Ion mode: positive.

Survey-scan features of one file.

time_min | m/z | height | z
17.38 | 541.553 | 1.7e2 | -
17.38 | 460.391 | 1.6e2 | -
17.38 | 702.544 | 1.5e2 | -
17.38 | 860.665 | 1.5e2 | -
17.38 | 680.703 | 1.3e2 | -
17.38 | 442.437 | 1.3e2 | -
17.38 | 595.480 | 9.9e1 | -
17.38 | 861.680 | 9.2e1 | -
17.38 | 758.598 | 7.3e1 | -
17.38 | 651.539 | 7.1e1 | -
17.38 | 1024.894 | 6.4e1 | -
17.38 | 217.113 | 5.8e1 | -
17.38 | 970.841 | 5.0e1 | -
17.39 | 678.686 | 2.0e2 | -
17.39 | 395.341 | 1.9e2 | -
17.39 | 514.536 | 1.2e2 | -
17.39 | 706.709 | 1.1e2 | -
17.39 | 713.633 | 1.1e2 | -
17.39 | 663.467 | 1.0e2 | -
17.39 | 865.636 | 8.9e1 | -
17.39 | 660.490 | 6.9e1 | -
17.39 | 217.110 | 6.5e1 | -
17.39 | 681.715 | 5.9e1 | -
17.39 | 456.452 | 1.5e2 | -
17.39 | 655.573 | 1.5e2 | -
17.39 | 669.586 | 1.3e2 | -
17.39 | 716.698 | 1.3e2 | -
17.39 | 540.441 | 1.2e2 | -
17.40 | 501.420 | 1.9e2 | -
17.40 | 599.530 | 1.8e2 | -
17.40 | 555.569 | 1.7e2 | -
17.40 | 409.354 | 1.7e2 | -
17.40 | 612.641 | 1.4e2 | -
17.40 | 541.444 | 1.4e2 | -
17.40 | 443.343 | 1.3e2 | -
17.40 | 553.452 | 1.2e2 | -
17.40 | 821.602 | 1.0e2 | -
17.40 | 744.593 | 8.0e1 | -
17.40 | 830.651 | 7.1e1 | -
17.40 | 744.731 | 6.9e1 | -
17.40 | 352.308 | 6.8e1 | -
17.40 | 313.244 | 6.1e1 | -
17.41 | 585.499 | 1.9e2 | -
17.41 | 499.406 | 1.6e2 | -
17.41 | 696.614 | 1.5e2 | -
17.41 | 611.511 | 1.2e2 | -
17.41 | 714.681 | 1.2e2 | -
17.41 | 441.421 | 1.1e2 | -
17.41 | 338.349 | 8.2e1 | -
17.41 | 717.559 | 7.6e1 | -
17.41 | 722.738 | 5.3e1 | -
17.42 | 682.627 | 1.7e2 | -
17.42 | 568.475 | 1.5e2 | -
17.42 | 433.356 | 1.4e2 | -
17.42 | 701.673 | 9.5e1 | -
17.42 | 370.342 | 6.1e1 | -
17.43 | 584.611 | 1.6e2 | -
17.43 | 777.572 | 1.4e2 | -
17.43 | 904.724 | 1.1e2 | -
17.43 | 352.311 | 7.0e1 | -
17.44 | 742.638 | 1.6e2 | -
17.44 | 486.404 | 1.4e2 | -
17.44 | 384.358 | 8.9e1 | -
17.44 | 414.410 | 7.1e1 | -
17.44 | 413.392 | 6.9e1 | -
17.44 | 717.703 | 6.8e1 | -
17.44 | 998.878 | 6.2e1 | -
17.45 | 610.523 | 1.4e2 | -
17.45 | 718.703 | 1.0e2 | -
17.45 | 697.617 | 1.0e2 | -
17.45 | 354.301 | 8.9e1 | -
17.45 | 471.471 | 7.7e1 | -
17.45 | 1038.908 | 7.2e1 | -
17.45 | 1044.935 | 6.0e1 | -
17.45 | 456.359 | 5.7e1 | -
17.45 | 1054.933 | 5.7e1 | -
17.45 | 797.523 | 1.8e2 | -
17.45 | 729.591 | 1.6e2 | -
17.45 | 657.592 | 1.6e2 | -
17.45 | 700.665 | 1.5e2 | -
17.45 | 555.574 | 1.4e2 | -
17.45 | 381.327 | 1.2e2 | -
17.45 | 418.336 | 1.0e2 | -
17.45 | 703.691 | 8.3e1 | -
17.45 | 1070.965 | 6.2e1 | -
17.45 | 1028.919 | 5.2e1 | -
17.46 | 471.372 | 1.2e2 | -
17.46 | 689.528 | 1.1e2 | -
17.46 | 406.342 | 1.1e2 | -
17.46 | 720.733 | 8.0e1 | -
17.46 | 921.730 | 6.8e1 | -
17.46 | 725.660 | 6.1e1 | -
17.47 | 597.621 | 1.7e2 | -
17.47 | 731.584 | 7.1e1 | -
17.48 | 459.370 | 1.9e2 | -
17.48 | 627.540 | 1.5e2 | -
17.48 | 446.366 | 1.5e2 | -
17.48 | 455.431 | 1.5e2 | -
17.48 | 659.632 | 1.5e2 | -
17.48 | 645.496 | 1.0e2 | -
17.48 | 625.524 | 9.5e1 | -
17.48 | 444.360 | 9.3e1 | -
17.48 | 418.344 | 9.3e1 | -
17.48 | 612.650 | 8.4e1 | -
17.48 | 705.516 | 7.6e1 | -
17.48 | 718.553 | 7.4e1 | -
17.48 | 1000.881 | 7.2e1 | -
17.48 | 647.498 | 7.0e1 | -
17.49 | 469.448 | 1.8e2 | -
17.49 | 655.585 | 1.6e2 | -
17.49 | 669.599 | 1.2e2 | -
17.49 | 442.438 | 1.2e2 | -
17.49 | 458.377 | 9.9e1 | -
17.49 | 705.702 | 8.1e1 | -
17.49 | 571.608 | 6.0e1 | -
17.49 | 983.845 | 5.4e1 | -
17.50 | 440.424 | 1.7e2 | -
17.50 | 599.522 | 1.5e2 | -
17.50 | 527.545 | 1.3e2 | -
17.50 | 687.652 | 1.1e2 | -
17.50 | 747.575 | 7.7e1 | -
17.50 | 668.616 | 1.7e2 | -
17.50 | 597.503 | 1.5e2 | -
17.50 | 398.374 | 1.2e2 | -
17.50 | 661.498 | 1.0e2 | -
17.50 | 744.581 | 8.5e1 | -
17.50 | 730.715 | 8.1e1 | -
17.50 | 732.576 | 8.0e1 | -
17.50 | 403.313 | 7.6e1 | -
17.50 | 533.368 | 7.4e1 | -
17.50 | 751.530 | 7.4e1 | -
17.50 | 716.552 | 5.7e1 | -
17.51 | 525.413 | 8.2e1 | -
17.51 | 367.318 | 7.1e1 | -
17.51 | 1042.923 | 6.8e1 | -
17.51 | 1040.923 | 6.8e1 | -
17.51 | 1002.886 | 5.9e1 | -
17.52 | 541.558 | 1.6e2 | -
17.52 | 612.638 | 1.4e2 | -
17.52 | 625.653 | 1.4e2 | -
17.52 | 746.584 | 1.2e2 | 1
17.52 | 702.541 | 1.2e2 | -
17.52 | 379.308 | 1.0e2 | -
17.52 | 700.560 | 9.3e1 | -
17.52 | 679.691 | 8.5e1 | -
17.52 | 703.701 | 7.3e1 | -
17.52 | 400.388 | 6.7e1 | -
17.52 | 1010.880 | 5.8e1 | -
17.53 | 816.647 | 6.5e1 | -
17.53 | 404.327 | 6.4e1 | -
17.53 | 715.555 | 5.9e1 | -
17.54 | 469.381 | 1.6e2 | -
17.54 | 456.452 | 1.4e2 | -
17.54 | 692.690 | 1.4e2 | -
17.54 | 412.396 | 1.3e2 | -
17.54 | 455.440 | 1.2e2 | -
17.54 | 625.533 | 1.1e2 | -
17.54 | 666.580 | 1.0e2 | -
17.54 | 428.426 | 9.7e1 | -
17.54 | 693.709 | 6.8e1 | -
17.54 | 996.869 | 5.8e1 | -
17.55 | 673.642 | 1.6e2 | -
17.55 | 425.383 | 1.5e2 | -
17.55 | 671.519 | 1.4e2 | 1
17.55 | 470.374 | 7.5e1 | -
17.55 | 990.868 | 5.4e1 | -
17.56 | 680.697 | 1.4e2 | -
17.56 | 754.657 | 1.0e2 | -
17.56 | 653.539 | 8.7e1 | -
17.56 | 691.529 | 7.4e1 | -
17.56 | 756.614 | 7.3e1 | -
17.56 | 1066.943 | 6.2e1 | -
17.56 | 434.377 | 1.8e2 | -
17.56 | 629.570 | 1.6e2 | -
17.56 | 442.432 | 1.3e2 | -
17.56 | 665.674 | 1.3e2 | -
17.56 | 740.655 | 1.2e2 | -
17.56 | 710.653 | 1.2e2 | -
17.56 | 639.549 | 9.7e1 | -
17.56 | 760.594 | 5.6e1 | -
17.57 | 669.589 | 1.4e2 | -
17.57 | 554.460 | 1.3e2 | -
17.57 | 697.608 | 1.0e2 | -
17.57 | 523.860 | 8.6e1 | -
17.57 | 414.402 | 8.3e1 | -
17.57 | 701.681 | 7.4e1 | -
17.57 | 716.564 | 6.9e1 | -
17.57 | 1052.935 | 6.2e1 | -
17.57 | 707.710 | 5.3e1 | -
17.58 | 541.550 | 1.6e2 | -
17.58 | 460.390 | 1.6e2 | -
17.58 | 441.417 | 1.5e2 | -
17.58 | 718.709 | 1.1e2 | -
17.58 | 659.524 | 1.0e2 | -
17.58 | 499.506 | 8.9e1 | -
17.58 | 719.563 | 7.8e1 | -
17.58 | 980.835 | 6.4e1 | -
17.59 | 102.131 | 2.0e2 | -
17.59 | 655.575 | 1.5e2 | -
17.59 | 411.373 | 1.2e2 | -
17.59 | 392.317 | 1.1e2 | -
17.59 | 499.511 | 9.7e1 | -
17.59 | 728.715 | 6.8e1 | -
17.59 | 752.679 | 6.3e1 | -
17.59 | 1028.923 | 6.0e1 | -
17.59 | 524.861 | 5.6e1 | -
17.60 | 682.612 | 1.6e2 | 1
17.60 | 659.629 | 1.5e2 | -
17.60 | 446.372 | 1.4e2 | -
17.60 | 528.550 | 1.3e2 | -
17.60 | 441.329 | 8.1e1 | -
17.60 | 801.615 | 6.9e1 | -
17.60 | 1056.932 | 6.4e1 | -
17.60 | 749.537 | 5.8e1 | -
17.61 | 583.592 | 1.9e2 | -
17.61 | 415.308 | 1.3e2 | -
17.61 | 432.358 | 1.1e2 | -
17.61 | 703.551 | 1.0e2 | -
17.61 | 745.595 | 1.0e2 | -
17.61 | 102.094 | 9.2e1 | -
17.61 | 681.582 | 8.8e1 | -
17.61 | 645.501 | 7.3e1 | -
17.61 | 498.506 | 2.0e2 | -
17.61 | 776.232 | 1.7e2 | 1
17.61 | 433.356 | 1.5e2 | -
17.61 | 541.440 | 1.2e2 | -
17.61 | 547.392 | 1.0e2 | -
17.61 | 217.110 | 8.5e1 | -
17.61 | 676.522 | 8.4e1 | -
17.61 | 621.426 | 6.8e1 | -
17.62 | 501.415 | 1.9e2 | -
17.62 | 459.357 | 1.9e2 | -
17.62 | 357.265 | 1.6e2 | -
17.62 | 717.562 | 1.1e2 | -
17.62 | 575.430 | 9.9e1 | -
17.62 | 751.528 | 7.8e1 | -
17.62 | 693.698 | 7.3e1 | -
17.62 | 413.279 | 6.4e1 | -
17.62 | 359.248 | 5.2e1 | -
17.63 | 429.324 | 1.6e2 | -
17.63 | 694.608 | 1.4e2 | -
17.63 | 733.553 | 9.9e1 | -
17.63 | 577.402 | 9.3e1 | -
17.63 | 691.509 | 7.9e1 | -
17.64 | 704.698 | 1.6e2 | -
17.64 | 675.516 | 1.2e2 | -
17.64 | 415.303 | 1.2e2 | -
17.64 | 663.484 | 1.1e2 | -
17.64 | 745.586 | 1.1e2 | -
17.64 | 273.173 | 9.9e1 | -
17.64 | 706.725 | 9.7e1 | -
17.64 | 639.518 | 9.2e1 | -
17.64 | 382.346 | 8.6e1 | -
17.64 | 733.562 | 8.6e1 | -
17.64 | 313.240 | 8.1e1 | -
17.65 | 706.709 | 1.0e2 | -
17.65 | 694.723 | 9.7e1 | -
17.66 | 556.572 | 1.2e2 | -
17.66 | 609.489 | 1.0e2 | -
17.66 | 691.689 | 9.8e1 | -
17.66 | 430.343 | 8.8e1 | -
17.66 | 509.390 | 7.8e1 | -
17.66 | 470.367 | 6.8e1 | -
17.66 | 497.382 | 1.1e2 | -
17.66 | 661.504 | 1.1e2 | -
17.66 | 801.614 | 6.8e1 | -
17.66 | 673.509 | 6.2e1 | -
17.66 | 1040.924 | 6.2e1 | -
17.66 | 1016.916 | 6.0e1 | -
17.67 | 527.429 | 1.6e2 | -
17.67 | 366.321 | 1.5e2 | -
17.67 | 721.497 | 1.4e2 | -
17.67 | 570.602 | 1.1e2 | -
17.67 | 611.501 | 1.0e2 | -
17.68 | 447.368 | 1.9e2 | -
17.68 | 583.598 | 1.8e2 | -
17.68 | 596.482 | 1.8e2 | -
17.68 | 541.556 | 1.6e2 | -
17.68 | 598.626 | 1.3e2 | -
17.68 | 540.441 | 1.3e2 | -
17.68 | 567.463 | 1.1e2 | -
17.68 | 687.662 | 1.1e2 | -
17.68 | 418.346 | 9.2e1 | -
17.68 | 720.734 | 7.5e1 | -
17.68 | 715.570 | 6.7e1 | -
17.68 | 481.347 | 6.2e1 | -
17.68 | 1046.919 | 5.4e1 | -
17.69 | 671.594 | 1.7e2 | -
17.69 | 692.694 | 1.5e2 | -
17.69 | 740.654 | 1.2e2 | -
17.69 | 601.450 | 1.2e2 | -
17.69 | 398.371 | 1.2e2 | -
17.69 | 472.391 | 1.2e2 | -
17.69 | 539.432 | 1.0e2 | -
17.69 | 381.332 | 9.7e1 | -
17.69 | 651.515 | 9.0e1 | -
17.69 | 746.570 | 8.9e1 | -
17.69 | 677.498 | 7.3e1 | -
17.69 | 495.359 | 6.7e1 | -
17.69 | 400.391 | 6.5e1 | -
17.70 | 397.353 | 1.9e2 | -
17.70 | 641.563 | 1.8e2 | -
17.70 | 666.691 | 1.3e2 | -
17.70 | 513.525 | 1.2e2 | -
17.70 | 705.536 | 9.9e1 | -
17.70 | 679.693 | 9.3e1 | -
17.70 | 747.573 | 8.9e1 | -
17.70 | 731.576 | 8.0e1 | -
17.70 | 744.584 | 6.9e1 | -
17.70 | 714.570 | 6.8e1 | -
17.71 | 425.386 | 1.5e2 | -
17.71 | 500.518 | 8.2e1 | -
17.71 | 701.673 | 8.0e1 | -
17.71 | 681.701 | 6.8e1 | -
17.71 | 1054.934 | 6.3e1 | -
17.71 | 1052.916 | 6.2e1 | -
17.71 | 1062.918 | 5.1e1 | -
17.72 | 484.488 | 1.9e2 | -
17.72 | 541.448 | 1.8e2 | -
17.72 | 601.534 | 1.8e2 | -
17.72 | 597.489 | 1.6e2 | -
17.72 | 486.402 | 1.5e2 | -
17.72 | 442.438 | 1.3e2 | -
17.72 | 658.509 | 1.3e2 | -
17.72 | 716.696 | 1.2e2 | -
17.72 | 719.564 | 1.0e2 | -
17.72 | 718.716 | 1.0e2 | -
17.72 | 1038.887 | 7.0e1 | -
17.72 | 1024.894 | 6.5e1 | -
17.72 | 729.583 | 5.7e1 | -
17.72 | 651.656 | 1.9e2 | -
17.72 | 690.687 | 1.8e2 | -
17.72 | 629.571 | 1.7e2 | -
17.72 | 441.337 | 1.3e2 | -
17.72 | 702.544 | 1.3e2 | -
17.72 | 385.354 | 9.1e1 | -
17.72 | 701.685 | 8.5e1 | -
17.72 | 217.111 | 8.3e1 | -
17.72 | 872.724 | 6.0e1 | -
17.73 | 501.421 | 1.9e2 | -
17.73 | 668.605 | 1.8e2 | -
17.73 | 663.662 | 1.8e2 | -
17.73 | 555.570 | 1.7e2 | -
17.73 | 569.588 | 1.6e2 | -
17.73 | 569.476 | 1.6e2 | -
17.73 | 394.346 | 1.5e2 | -
17.73 | 583.487 | 1.4e2 | -
17.73 | 542.566 | 1.2e2 | -
17.73 | 380.332 | 1.1e2 | -
17.73 | 617.465 | 8.5e1 | -
17.73 | 801.600 | 8.5e1 | -
17.73 | 791.602 | 6.4e1 | -
17.74 | 673.643 | 1.4e2 | -
17.74 | 412.391 | 1.3e2 | -
17.74 | 399.362 | 1.0e2 | -
17.74 | 653.671 | 1.0e2 | -
17.74 | 428.423 | 8.9e1 | -
17.74 | 708.721 | 8.6e1 | -
17.74 | 313.239 | 7.6e1 | -
17.74 | 367.314 | 7.5e1 | -
17.74 | 1020.891 | 5.5e1 | -
17.75 | 470.469 | 1.9e2 | -
17.75 | 696.641 | 1.5e2 | -
17.75 | 710.648 | 1.3e2 | -
17.75 | 457.358 | 1.2e2 | -
17.75 | 335.281 | 1.2e2 | -
17.75 | 612.638 | 1.2e2 | -
17.75 | 598.633 | 1.1e2 | -
17.75 | 418.338 | 1.0e2 | -
17.75 | 653.680 | 8.9e1 | -
17.75 | 610.188 | 6.6e1 | -
17.76 | 498.405 | 1.9e2 | -
17.76 | 459.363 | 1.9e2 | -
17.76 | 497.488 | 1.9e2 | -
17.76 | 435.372 | 1.9e2 | -
17.76 | 631.595 | 1.9e2 | -
17.76 | 583.605 | 1.9e2 | -
17.76 | 411.368 | 1.7e2 | -
17.76 | 726.648 | 1.4e2 | -
17.76 | 555.454 | 1.4e2 | -
17.76 | 596.498 | 1.4e2 | -
17.76 | 652.561 | 1.2e2 | -
17.76 | 458.377 | 1.1e2 | -
17.76 | 406.344 | 1.1e2 | -
17.76 | 444.357 | 1.1e2 | -
17.76 | 539.420 | 1.0e2 | -
17.76 | 414.407 | 8.7e1 | -
17.76 | 688.532 | 7.5e1 | -
17.76 | 716.556 | 7.3e1 | -
17.76 | 920.726 | 6.8e1 | -
17.76 | 352.308 | 6.7e1 | -
17.76 | 990.852 | 6.5e1 | -
17.76 | 982.842 | 5.9e1 | -
17.77 | 625.650 | 1.6e2 | -
17.77 | 700.664 | 1.5e2 | -
17.77 | 704.697 | 1.3e2 | 1
17.77 | 703.546 | 1.2e2 | 1
17.77 | 472.386 | 1.2e2 | -
17.77 | 553.443 | 1.2e2 | -
17.77 | 691.687 | 9.6e1 | -
